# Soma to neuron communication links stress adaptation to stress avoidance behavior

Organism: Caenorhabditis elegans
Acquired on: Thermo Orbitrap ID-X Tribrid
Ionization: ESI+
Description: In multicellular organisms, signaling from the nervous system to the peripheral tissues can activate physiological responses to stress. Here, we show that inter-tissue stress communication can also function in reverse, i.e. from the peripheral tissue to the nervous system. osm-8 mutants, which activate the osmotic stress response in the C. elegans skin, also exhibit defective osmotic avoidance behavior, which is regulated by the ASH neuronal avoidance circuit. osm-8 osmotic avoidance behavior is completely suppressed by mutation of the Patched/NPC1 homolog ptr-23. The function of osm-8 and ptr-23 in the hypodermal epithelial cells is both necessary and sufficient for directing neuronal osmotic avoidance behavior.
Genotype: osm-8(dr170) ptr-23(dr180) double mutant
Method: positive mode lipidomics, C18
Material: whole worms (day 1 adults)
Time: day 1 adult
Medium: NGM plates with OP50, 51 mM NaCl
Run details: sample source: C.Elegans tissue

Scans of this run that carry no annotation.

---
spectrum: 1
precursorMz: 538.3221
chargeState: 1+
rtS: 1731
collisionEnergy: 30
mz: [65.917, 89.901, 167.012, 74.037]
intensity: [1000, 867, 785, 767]

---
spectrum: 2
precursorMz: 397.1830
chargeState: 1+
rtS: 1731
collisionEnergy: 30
mz: [123.041, 268.954, 185.083, 63.095, 142.969, 320.245]
intensity: [1000, 920, 875, 849, 812, 747]

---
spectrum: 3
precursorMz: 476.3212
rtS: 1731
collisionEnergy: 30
mz: [88.112, 74.096, 59.060, 89.701, 91.303, 137.488, 255.376, 90.779, 78.783]
intensity: [1000, 722, 612, 527, 517, 498, 494, 471, 469]

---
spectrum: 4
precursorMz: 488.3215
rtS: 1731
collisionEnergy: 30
mz: [88.112, 59.061, 116.077, 241.744, 141.896]
intensity: [1000, 496, 456, 440, 420]

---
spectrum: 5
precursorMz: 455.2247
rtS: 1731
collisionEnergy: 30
mz: [59.061, 54.234, 85.796, 173.255, 80.376, 98.425]
intensity: [1000, 730, 676, 649, 646, 627]

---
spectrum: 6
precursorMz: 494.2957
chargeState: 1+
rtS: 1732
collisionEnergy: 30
mz: [232.347, 97.064, 113.554, 100.999, 120.544, 215.430, 62.082]
intensity: [1000, 934, 902, 883, 848, 818, 737]

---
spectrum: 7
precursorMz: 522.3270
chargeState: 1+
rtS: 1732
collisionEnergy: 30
mz: [88.112, 72.094, 255.127, 427.828, 205.184]
intensity: [1000, 788, 745, 742, 667]

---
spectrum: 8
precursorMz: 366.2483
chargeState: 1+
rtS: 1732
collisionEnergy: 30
mz: [267.285, 129.098, 131.895, 78.021]
intensity: [1000, 912, 888, 851]

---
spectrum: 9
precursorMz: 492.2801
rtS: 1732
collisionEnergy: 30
mz: [88.112, 146.885, 59.060, 486.448, 110.001, 376.890]
intensity: [1000, 890, 887, 802, 776, 761]

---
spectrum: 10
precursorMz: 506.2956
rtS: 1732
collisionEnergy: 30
mz: [88.112, 99.044, 97.065, 59.922]
intensity: [1000, 495, 469, 337]

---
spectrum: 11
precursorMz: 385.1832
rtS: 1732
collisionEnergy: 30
mz: [123.042, 97.065, 109.064, 335.217, 104.941, 74.938]
intensity: [1000, 909, 641, 584, 570, 550]

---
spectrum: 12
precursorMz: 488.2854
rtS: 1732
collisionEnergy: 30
mz: [88.112, 102.127, 187.577, 234.702, 82.151, 72.560]
intensity: [1000, 547, 505, 454, 411, 399]

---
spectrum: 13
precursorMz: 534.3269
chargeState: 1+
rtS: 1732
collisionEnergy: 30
mz: [88.112, 86.598, 219.633, 67.888]
intensity: [1000, 972, 920, 910]

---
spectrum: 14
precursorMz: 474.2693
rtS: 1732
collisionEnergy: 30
mz: [88.112, 74.097, 338.972, 124.990]
intensity: [1000, 733, 427, 405]

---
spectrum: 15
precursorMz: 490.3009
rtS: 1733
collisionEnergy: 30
mz: [88.112, 113.059, 97.065, 59.060, 76.027]
intensity: [1000, 369, 296, 283, 261]

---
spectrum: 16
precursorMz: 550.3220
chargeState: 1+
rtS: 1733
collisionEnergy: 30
mz: [88.112, 109.196]
intensity: [1000, 783]

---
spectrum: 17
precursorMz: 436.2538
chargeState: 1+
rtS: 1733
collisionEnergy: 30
mz: [52.139, 173.432, 123.080, 313.262, 67.847, 127.203]
intensity: [1000, 945, 913, 911, 907, 871]

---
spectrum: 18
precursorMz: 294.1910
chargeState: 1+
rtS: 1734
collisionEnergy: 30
mz: [60.996, 139.420, 71.690, 199.311, 180.466, 51.980, 52.025]
intensity: [1000, 985, 978, 940, 896, 890, 853]

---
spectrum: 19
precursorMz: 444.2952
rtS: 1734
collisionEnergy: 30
mz: [88.112, 235.978, 150.003, 389.398, 282.846]
intensity: [1000, 420, 407, 401, 373]

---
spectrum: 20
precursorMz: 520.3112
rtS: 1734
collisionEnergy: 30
mz: [88.112, 62.614, 72.644, 102.285, 465.315, 77.328]
intensity: [1000, 745, 706, 654, 627, 622]

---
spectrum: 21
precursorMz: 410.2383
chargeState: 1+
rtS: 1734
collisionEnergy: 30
mz: [123.080, 88.112, 193.241, 142.994]
intensity: [1000, 994, 946, 858]

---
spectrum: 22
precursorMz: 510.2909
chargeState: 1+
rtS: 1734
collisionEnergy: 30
mz: [97.064, 109.042, 88.113, 154.876, 190.838, 288.685, 180.979]
intensity: [1000, 917, 904, 867, 828, 808, 753]

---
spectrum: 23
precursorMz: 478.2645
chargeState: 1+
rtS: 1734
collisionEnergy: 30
mz: [99.044, 59.060, 123.080, 273.263, 458.015, 279.984, 282.737]
intensity: [1000, 918, 681, 668, 651, 646, 607]

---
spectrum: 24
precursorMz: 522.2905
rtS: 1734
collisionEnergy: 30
mz: [59.060, 88.112, 97.065, 262.978]
intensity: [1000, 903, 841, 683]

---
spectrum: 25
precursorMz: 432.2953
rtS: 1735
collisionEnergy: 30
mz: [88.112, 74.096, 169.087, 111.081, 329.854, 265.809]
intensity: [1000, 405, 363, 278, 263, 255]

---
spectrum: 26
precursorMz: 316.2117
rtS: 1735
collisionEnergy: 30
mz: [111.044, 88.112, 316.216, 98.975]
intensity: [1000, 752, 607, 527]

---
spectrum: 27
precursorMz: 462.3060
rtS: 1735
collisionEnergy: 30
mz: [88.112, 59.060, 99.044, 74.097, 58.913, 161.965]
intensity: [1000, 636, 614, 399, 384, 302]

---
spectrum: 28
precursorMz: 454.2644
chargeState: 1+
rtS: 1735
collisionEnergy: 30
mz: [400.655, 200.007, 99.895, 163.821, 67.043]
intensity: [1000, 968, 861, 836, 833]

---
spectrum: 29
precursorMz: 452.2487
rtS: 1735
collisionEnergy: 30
mz: [410.193, 78.931, 123.059, 101.060, 69.040]
intensity: [1000, 857, 856, 824, 671]

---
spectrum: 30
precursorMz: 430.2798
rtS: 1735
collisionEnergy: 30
mz: [88.112, 163.830, 59.061, 249.834, 110.119]
intensity: [1000, 362, 299, 298, 272]
